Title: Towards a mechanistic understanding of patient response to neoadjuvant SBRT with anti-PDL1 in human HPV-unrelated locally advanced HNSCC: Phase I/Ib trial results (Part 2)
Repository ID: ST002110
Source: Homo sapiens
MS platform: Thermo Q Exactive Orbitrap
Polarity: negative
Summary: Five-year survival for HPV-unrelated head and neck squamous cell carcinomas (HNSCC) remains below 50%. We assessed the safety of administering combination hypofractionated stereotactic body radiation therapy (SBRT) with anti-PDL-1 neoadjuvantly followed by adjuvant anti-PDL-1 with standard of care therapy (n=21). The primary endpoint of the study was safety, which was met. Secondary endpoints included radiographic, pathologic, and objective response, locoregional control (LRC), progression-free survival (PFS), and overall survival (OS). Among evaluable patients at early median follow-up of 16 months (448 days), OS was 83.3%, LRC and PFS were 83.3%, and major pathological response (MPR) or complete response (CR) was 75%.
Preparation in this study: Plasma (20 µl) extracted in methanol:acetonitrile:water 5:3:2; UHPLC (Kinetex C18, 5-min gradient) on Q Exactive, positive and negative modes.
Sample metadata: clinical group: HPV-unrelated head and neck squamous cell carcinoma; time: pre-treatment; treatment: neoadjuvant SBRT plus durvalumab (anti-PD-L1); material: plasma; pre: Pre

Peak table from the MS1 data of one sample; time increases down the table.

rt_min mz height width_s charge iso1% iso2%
3.76 792.531 3.3e4 7 - - -
3.76 130.956 2.6e4 2 - - -
3.77 519.390 1.7e5 2 1 37 -
3.77 602.346 1.7e5 2 1 38 -
3.77 842.591 1.6e5 3 1 49 -
3.77 552.331 1.6e5 2 1 25 -
3.77 88.003 1.6e5 3 - - -
3.77 660.350 1.3e5 2 - - -
3.77 868.607 1.1e5 2 1 50 30
3.77 646.334 1.0e5 2 - - -
3.77 452.278 9.6e4 2 - - -
3.77 504.308 8.9e4 2 1 26 -
3.77 134.046 8.7e4 2 - - -
3.77 830.592 8.7e4 3 1 46 30
3.77 478.294 8.3e4 2 1 28 -
3.77 285.083 8.0e4 18 - - -
3.77 351.203 7.5e4 2 - - -
3.77 826.561 7.4e4 3 1 54 -
3.77 588.330 7.1e4 2 1 33 -
3.77 116.034 6.6e4 3 - - -
3.77 828.575 6.2e4 3 1 68 -
3.77 480.310 5.9e4 2 - - -
3.77 256.236 5.8e4 14 - - -
3.77 182.031 5.5e4 2 - - -
3.77 476.278 5.5e4 3 - - -
3.77 538.315 5.2e4 3 - - -
3.77 628.362 5.2e4 2 - - -
3.77 866.592 5.1e4 3 1 50 -
3.77 789.613 4.6e4 2 - - -
3.77 854.591 4.3e4 3 1 53 -
3.77 102.018 3.7e4 2 - - -
3.77 869.675 3.6e4 3 - - -
3.77 759.566 3.5e4 3 - - -
3.77 436.283 3.4e4 2 - - -
3.77 341.999 3.3e4 3 - - -
3.77 843.658 3.3e4 2 - - -
3.77 179.056 3.2e4 3 - - -
3.77 748.529 3.1e4 3 - - -
3.77 722.514 2.6e4 3 - - -
3.77 92.926 2.5e4 2 - - -
3.77 817.641 2.1e4 2 - - -
3.77 130.050 2.0e4 2 - - -
3.77 219.087 1.8e4 3 - - -
3.77 234.975 1.8e5 2 - - -
3.77 147.066 1.7e5 3 - - -
3.77 159.938 1.7e5 2 - - -
3.77 144.922 1.6e5 1 - - -
3.77 135.066 1.5e5 1 - - -
3.77 163.061 1.4e5 3 - - -
3.77 281.248 1.2e5 7 1 18 -
3.77 108.055 1.2e5 3 - - -
3.77 142.974 1.2e5 2 - - -
3.77 885.550 1.1e5 3 1 50 22
3.77 160.910 1.1e5 2 - - -
3.77 804.575 1.0e5 3 1 39 -
3.77 134.071 1.0e5 3 - - -
3.77 211.921 9.9e4 4 - - -
3.77 102.955 9.8e4 1 - - -
3.77 115.002 9.7e4 2 - - -
3.77 747.566 9.3e4 3 1 45 -
3.77 137.034 8.4e4 2 - - -
3.77 235.973 8.4e4 2 - - -
3.77 123.901 8.2e4 2 - - -
3.77 96.055 8.0e4 3 - - -
3.77 871.690 7.6e4 2 1 49 -
3.77 215.104 7.5e4 2 - - -
3.77 175.062 7.3e4 3 - - -
3.77 156.944 7.1e4 1 - - -
3.77 133.039 7.1e4 3 - - -
3.77 177.077 7.1e4 3 - - -
3.77 162.077 7.0e4 2 - - -
3.77 81.044 6.8e4 4 - - -
3.77 135.970 6.7e4 1 - - -
3.77 202.987 6.5e4 2 - - -
3.77 84.008 6.4e4 2 - - -
3.77 201.088 6.1e4 2 - - -
3.77 137.023 5.6e4 2 - - -
3.77 149.082 5.5e4 2 - - -
3.77 288.778 5.5e4 1 - - -
3.77 165.077 5.4e4 4 - - -
3.77 236.971 5.2e4 1 - - -
3.77 188.093 5.1e4 2 - - -
3.77 787.598 5.1e4 2 1 34 -
3.77 275.054 4.6e4 4 - - -
3.77 202.073 4.4e4 2 - - -
3.77 196.025 4.3e4 1 - - -
3.77 500.278 4.3e4 2 - - -
3.77 201.076 4.1e4 4 - - -
3.77 203.092 3.9e4 6 - - -
3.77 67.029 3.9e4 3 - - -
3.77 94.040 3.8e4 2 - - -
3.77 215.092 3.8e4 3 - - -
3.77 88.039 3.5e4 6 - - -
3.77 125.899 3.4e4 1 - - -
3.77 864.576 3.3e4 3 1 56 -
3.77 166.061 3.3e4 2 - - -
3.77 132.867 3.3e4 2 - - -
3.77 140.045 3.3e4 3 - - -
3.77 189.112 3.1e4 5 - - -
3.77 861.550 3.1e4 2 - - -
3.77 257.139 3.1e4 4 - - -
3.77 221.081 3.0e4 3 - - -
3.77 714.508 3.0e4 3 - - -
3.77 151.061 3.0e4 2 - - -
3.77 857.675 2.9e4 2 - - -
3.77 122.071 2.9e4 4 - - -
3.77 180.077 2.8e4 3 - - -
3.77 814.561 2.8e4 3 - - -
3.77 191.093 2.8e4 4 - - -
3.77 733.550 2.8e4 2 - - -
3.77 145.031 2.7e4 6 - - -
3.77 243.100 2.7e4 3 - - -
3.77 229.108 2.7e4 4 - - -
3.77 93.044 2.7e4 23 - - -
3.77 742.538 2.5e4 2 - - -
3.77 138.018 2.5e4 9 - - -
3.77 775.598 2.4e4 2 - - -
3.77 217.108 2.4e4 7 - - -
3.77 241.217 2.3e4 15 - - -
3.77 193.072 2.3e4 3 - - -
3.77 114.055 2.2e4 2 - - -
3.77 231.087 2.2e4 2 - - -
3.77 852.575 2.0e4 2 - - -
3.77 259.119 1.8e4 3 - - -
3.77 176.082 1.8e4 4 - - -
3.77 153.066 1.7e4 3 - - -
3.78 171.067 1.3e5 4 - - -
3.78 217.002 1.3e5 2 - - -
3.78 165.018 1.1e5 2 - - -
3.78 146.071 1.1e5 4 - - -
3.78 201.025 1.1e5 2 - - -
3.78 274.879 1.0e5 1 - - -
3.78 161.082 9.9e4 3 - - -
3.78 144.055 9.4e4 4 - - -
3.78 148.062 8.5e4 2 - - -
3.78 201.112 7.8e4 3 - - -
3.78 131.070 7.6e4 4 - - -
3.78 208.934 7.3e4 1 - - -
3.78 210.930 7.2e4 1 - - -
3.78 213.089 6.8e4 3 - - -
3.78 200.093 6.8e4 3 - - -
3.78 174.078 6.1e4 2 - - -
3.78 227.201 6.0e4 10 - - -
3.78 99.924 5.9e4 4 - - -
3.78 225.089 5.8e4 2 - - -
3.78 132.899 5.4e4 3 - - -
3.78 295.807 5.4e4 4 - - -
3.78 212.094 4.5e4 3 - - -
3.78 248.973 3.7e4 2 - - -
3.78 240.100 3.6e4 3 - - -
3.78 214.109 2.9e4 2 - - -
3.78 199.097 2.9e4 4 - - -
3.78 175.097 2.6e4 3 - - -
3.78 164.082 2.6e4 5 - - -
3.78 225.185 2.6e4 4 - - -
3.78 232.924 2.6e4 3 - - -
3.78 243.123 2.1e4 5 - - -
3.79 241.144 1.2e5 2 - - -
3.79 135.894 1.2e5 3 - - -
3.79 171.102 1.1e5 5 - - -
3.79 174.953 1.0e5 3 - - -
3.79 197.901 9.2e4 2 - - -
3.79 240.160 7.2e4 2 - - -
3.79 229.144 6.0e4 3 - - -
3.79 215.128 5.4e4 3 - - -
3.79 185.082 5.4e4 4 - - -
3.79 253.809 5.3e4 4 - - -
3.79 315.181 4.7e4 2 - - -
3.79 252.100 4.5e4 3 - - -
3.79 171.019 3.0e4 20 - - -
3.79 144.976 2.9e4 4 - - -
3.79 290.903 2.6e4 4 - - -
3.79 234.920 2.4e4 4 - - -
3.79 251.105 2.4e4 1 - - -
3.79 228.160 2.3e4 2 - - -
3.79 298.807 1.7e5 4 - - -
3.79 73.028 1.3e5 18 - - -
3.79 243.160 1.3e5 2 - - -
3.79 221.121 1.2e5 19 - - -
3.79 180.940 5.3e4 2 - - -
3.79 145.086 4.6e4 5 - - -
3.79 185.117 4.1e4 4 - - -
3.79 269.176 4.1e4 2 - - -
3.79 279.233 3.9e4 6 - - -
3.79 253.217 3.7e4 8 - - -
3.79 259.155 3.2e4 4 - - -
3.79 145.061 3.0e4 4 - - -
3.79 156.000 2.8e4 10 - - -
3.79 138.969 2.7e4 2 - - -
3.79 231.123 2.5e4 6 - - -
3.79 271.192 2.5e4 3 - - -
3.79 273.171 2.2e4 4 - - -
3.79 169.086 1.9e4 10 - - -
3.79 255.160 1.7e4 2 - - -
3.80 283.191 1.2e5 2 - - -
3.80 282.207 1.0e5 2 - - -
3.80 130.086 3.6e4 7 - - -
3.80 199.133 3.2e4 3 - - -
3.80 964.588 3.0e4 3 - - -
3.80 203.128 3.0e4 5 - - -
3.80 213.149 2.9e4 2 - - -
3.80 957.309 1.8e4 2 - - -
3.80 203.031 1.7e4 6 - - -
3.80 173.117 1.2e5 4 - - -
3.80 187.133 1.1e5 4 - - -
3.80 154.946 9.4e4 8 - - -
3.80 158.892 6.3e4 2 - - -
3.80 98.954 3.9e4 3 - - -
3.80 215.165 3.4e4 4 - - -
3.80 329.288 3.2e4 2 - - -
3.80 229.180 3.1e4 3 - - -
3.80 173.956 2.6e4 7 - - -
3.80 116.070 2.5e4 6 - - -
3.80 957.364 2.5e4 3 - - -
3.80 221.066 1.9e4 14 - - -
3.81 285.989 1.6e5 6 1 9 -
3.81 76.968 1.5e5 16 - - -
3.81 347.003 1.2e5 17 - - -
3.81 540.331 9.1e4 3 1 36 -
3.81 156.996 6.3e4 4 - - -
3.81 201.149 5.7e4 4 - - -
3.81 172.997 4.7e4 4 - - -
3.81 526.315 4.6e4 5 - - -
3.81 196.885 4.5e4 4 - - -
3.81 348.997 3.8e4 12 - - -
3.81 243.196 3.2e4 4 - - -
3.81 217.144 3.0e4 5 - - -
3.81 241.074 2.7e4 14 - - -
3.81 227.165 2.5e4 2 - - -
3.81 123.968 2.3e4 2 - - -
3.81 287.223 2.2e4 5 - - -
3.81 350.210 2.1e4 5 - - -
3.81 97.974 1.9e4 2 - - -
3.81 351.997 1.8e4 7 - - -
3.81 177.948 1.8e4 3 - - -
3.81 93.000 1.7e4 15 - - -
3.81 162.887 1.5e4 4 - - -
3.81 171.047 1.5e4 4 - - -
3.81 237.915 1.2e4 4 - - -
3.82 580.326 1.5e5 5 1 31 -
3.82 176.948 1.5e5 5 - - -
3.82 582.378 1.0e5 6 1 33 -
3.82 236.916 8.3e4 5 - - -
3.82 376.226 5.5e4 6 - - -
3.82 568.362 4.8e4 6 1 37 -
3.82 231.160 4.8e4 6 - - -
3.82 245.175 2.3e4 6 - - -
3.82 118.941 2.3e4 4 - - -
3.82 307.958 1.4e4 7 - - -
3.82 270.812 1.3e4 6 - - -
3.83 146.023 4.1e4 27 - - -
3.83 204.903 3.4e4 20 - - -
3.83 542.310 2.5e4 3 - - -
3.83 164.888 2.5e4 5 - - -
3.83 201.904 2.2e4 21 - - -
3.83 99.970 1.9e4 4 - - -
3.83 352.856 1.6e4 8 - - -
3.83 259.191 1.5e4 7 - - -
3.83 203.904 1.4e4 15 - - -
3.83 239.911 1.3e4 5 - - -
3.83 354.852 1.7e4 9 - - -
3.83 846.584 1.2e4 4 - - -
3.84 171.138 9.6e4 5 - - -
3.84 238.911 8.5e4 4 - - -
3.84 240.081 2.0e4 11 - - -
3.84 273.207 1.6e4 5 - - -
3.84 206.905 1.5e4 10 - - -
3.84 219.087 1.2e4 2 - - -
3.84 248.973 1.2e4 2 - - -
3.85 158.892 1.6e5 4 - - -
3.85 178.944 8.9e4 6 - - -
3.85 199.896 6.9e4 3 - - -
3.85 271.228 4.8e4 5 - - -
3.85 278.870 4.7e4 3 - - -
3.85 240.907 2.7e4 4 - - -
3.85 158.992 2.2e4 4 - - -
3.85 593.479 2.2e4 4 - - -
3.85 763.560 2.1e4 4 - - -
3.85 100.967 1.2e4 2 - - -
3.85 240.870 9.2e4 21 - - -
3.85 202.902 2.3e4 20 - - -
3.85 112.987 2.1e4 4 - - -
3.85 137.995 1.4e4 4 - - -
3.85 231.087 1.1e4 5 - - -
3.85 155.107 1.1e4 4 - - -
3.86 200.892 1.2e5 3 - - -
3.86 114.935 1.1e5 9 - - -
3.86 299.099 9.5e4 15 - - -
3.86 584.357 5.6e4 4 1 29 -
3.86 164.010 5.3e4 12 - - -
3.86 161.099 4.6e4 12 - - -
3.86 277.874 4.4e4 3 - - -
3.86 604.362 3.6e4 6 1 34 -
3.86 299.044 3.5e4 8 - - -
3.86 606.341 2.9e4 5 - - -
3.86 818.553 2.9e4 5 1 48 -
3.86 433.236 2.2e4 6 - - -
3.86 590.346 2.1e4 5 - - -
3.86 127.075 2.0e4 22 - - -
3.86 316.890 2.0e4 12 - - -
3.86 595.494 1.9e4 4 - - -
3.86 155.070 1.8e4 13 - - -
3.86 201.892 1.4e4 5 - - -
3.86 217.071 1.1e4 5 - - -
3.86 181.013 1.0e4 8 - - -
3.87 329.030 8.7e4 15 - - -
3.87 238.870 7.3e4 21 - - -
3.87 234.872 6.2e4 21 - - -
3.87 133.013 4.8e4 11 - - -
3.87 239.871 4.3e4 19 - - -
3.87 147.029 3.3e4 10 - - -
3.87 269.212 1.9e4 8 - - -
3.87 80.010 1.5e4 17 - - -
3.87 203.056 1.1e4 11 - - -
3.87 178.883 1.2e4 7 - - -
3.88 215.009 8.8e4 3 - - -
3.88 112.003 1.1e4 5 - - -
3.89 236.870 3.7e4 21 - - -
3.89 237.871 7.2e4 18 - - -
3.89 143.914 3.5e4 9 - - -
3.89 173.008 3.3e4 12 - - -
3.89 632.172 1.7e4 8 - - -
3.89 142.977 1.5e4 9 - - -
3.89 306.857 1.3e4 9 - - -
3.89 493.390 1.3e4 3 - - -
3.89 184.985 1.3e4 12 - - -
3.89 202.928 1.0e4 9 - - -
3.89 227.041 9.1e3 11 - - -
3.90 158.892 1.8e5 8 - - -
3.90 164.894 1.8e5 24 - - -
3.90 111.007 6.4e4 12 - - -
3.90 138.889 4.6e4 12 - - -
3.90 199.169 3.6e4 13 - - -
3.90 240.077 2.8e4 14 - - -
3.90 171.909 2.5e4 7 - - -
3.90 175.071 2.4e4 18 - - -
3.90 118.898 2.2e4 9 - - -
3.90 176.935 2.2e4 10 - - -
3.90 116.958 1.5e4 5 - - -
3.90 98.965 1.5e4 12 - - -
3.90 194.946 1.5e4 9 - - -
3.90 84.020 1.5e4 5 - - -
3.90 306.960 1.3e4 7 - - -
3.90 110.969 9.3e3 3 - - -
3.90 156.004 8.8e3 6 - - -
3.90 145.013 8.7e3 4 - - -
3.90 219.175 7.8e3 2 - - -
3.91 196.894 6.6e4 9 - - -
3.91 242.872 4.3e4 19 - - -
3.91 380.257 2.0e4 8 - - -
3.91 171.047 1.2e4 12 - - -
3.91 183.102 9.5e3 3 - - -
3.91 233.077 8.7e3 7 - - -
3.91 156.959 1.7e4 9 - - -
3.91 176.894 1.3e4 9 - - -
3.91 311.856 1.0e4 7 - - -
3.92 210.930 8.7e3 5 - - -
3.93 200.949 2.1e4 11 - - -
3.93 66.010 1.5e4 13 - - -
3.93 174.946 5.1e4 24 - - -
3.93 184.954 2.5e4 7 - - -
3.93 310.855 1.6e4 8 - - -
3.93 309.856 1.6e4 9 - - -
3.93 132.945 1.6e4 9 - - -
3.93 161.912 1.5e4 9 - - -
3.93 282.252 9.0e3 4 - - -
3.93 633.174 8.2e3 3 - - -
3.93 98.973 8.2e3 5 - - -
3.94 294.831 1.4e5 7 - - -
3.94 217.853 5.2e4 11 - - -
3.94 290.945 1.8e4 7 - - -
3.94 93.021 8.5e3 2 - - -
3.95 292.837 1.6e4 7 - - -
3.95 208.934 1.6e4 13 - - -
3.95 218.852 1.5e4 8 - - -
3.95 308.855 1.1e4 5 - - -
3.95 244.939 3.5e4 8 - - -
3.95 312.855 2.1e4 6 - - -
3.95 296.828 1.4e4 5 - - -
3.95 222.124 9.8e3 3 - - -
3.95 234.819 9.0e3 4 - - -
3.96 272.883 9.5e4 14 - - -
3.96 346.993 5.8e4 25 - - -
3.96 295.831 3.7e4 7 - - -
3.96 214.859 2.5e4 10 - - -
3.96 273.883 1.9e4 14 - - -
3.96 337.796 1.8e4 9 - - -
3.96 339.796 1.3e4 7 - - -
3.96 349.005 1.2e4 10 - - -
3.96 114.038 7.5e3 3 - - -
3.97 342.798 1.0e4 9 - - -
3.97 94.971 1.1e4 6 - - -
3.99 95.979 7.7e4 25 - - -
3.99 147.019 9.2e3 8 - - -
4.00 119.060 6.3e4 25 - - -
4.00 192.910 5.8e4 15 - - -
4.00 340.796 2.9e4 8 - - -
4.00 338.795 2.4e4 8 - - -
4.00 505.988 2.2e4 20 - - -
4.00 334.797 1.8e4 9 - - -
